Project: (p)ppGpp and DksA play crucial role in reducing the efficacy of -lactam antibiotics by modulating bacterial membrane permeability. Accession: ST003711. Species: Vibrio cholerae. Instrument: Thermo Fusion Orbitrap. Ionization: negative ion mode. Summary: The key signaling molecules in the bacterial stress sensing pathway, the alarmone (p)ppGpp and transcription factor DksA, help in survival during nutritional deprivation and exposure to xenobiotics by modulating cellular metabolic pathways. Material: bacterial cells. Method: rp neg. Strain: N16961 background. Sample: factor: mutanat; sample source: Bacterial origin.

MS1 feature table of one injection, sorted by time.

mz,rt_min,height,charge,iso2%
105.9357,0.05,2.9e4,-,-
408.8233,0.05,2.9e4,-,-
205.9233,0.05,2.5e4,-,-
196.8849,0.05,2.1e4,-,-
418.8458,0.05,1.1e4,-,-
362.8756,0.08,3.2e4,-,-
185.9474,0.11,4.0e3,-,-
425.8134,0.14,5.7e3,-,-
384.8623,0.17,5.3e3,-,-
342.8775,0.17,4.7e3,-,-
608.8090,0.20,5.6e3,-,-
159.9468,0.20,5.2e3,-,-
557.8117,0.20,5.2e3,-,-
194.9886,0.20,4.7e3,-,-
382.5507,0.20,4.5e3,-,-
318.8955,0.20,4.2e3,-,-
237.8977,0.20,4.0e3,-,-
263.9555,0.20,3.3e3,-,-
147.9628,0.23,5.3e3,-,-
142.9750,0.23,3.1e3,-,-
134.9878,0.26,6.1e3,-,-
424.8678,0.26,3.9e3,-,-
476.8295,0.26,3.5e3,-,-
204.9369,0.29,3.4e3,-,-
491.8246,0.29,3.0e3,-,-
138.8600,0.32,6.8e3,-,-
328.8309,0.32,4.8e3,-,-
542.8220,0.32,3.8e3,-,-
114.0195,0.32,3.0e3,-,-
113.0606,0.35,5.4e3,-,-
115.0147,0.35,4.9e3,-,-
163.8820,0.35,4.8e3,-,-
327.9069,0.35,4.2e3,-,-
199.0976,0.35,3.3e3,-,-
124.0403,0.35,3.3e3,-,-
416.8468,0.38,9.7e3,-,-
230.7664,0.38,7.4e3,-,-
232.7641,0.38,6.7e3,-,-
360.8818,0.38,4.9e3,-,-
149.0243,0.38,4.4e3,-,-
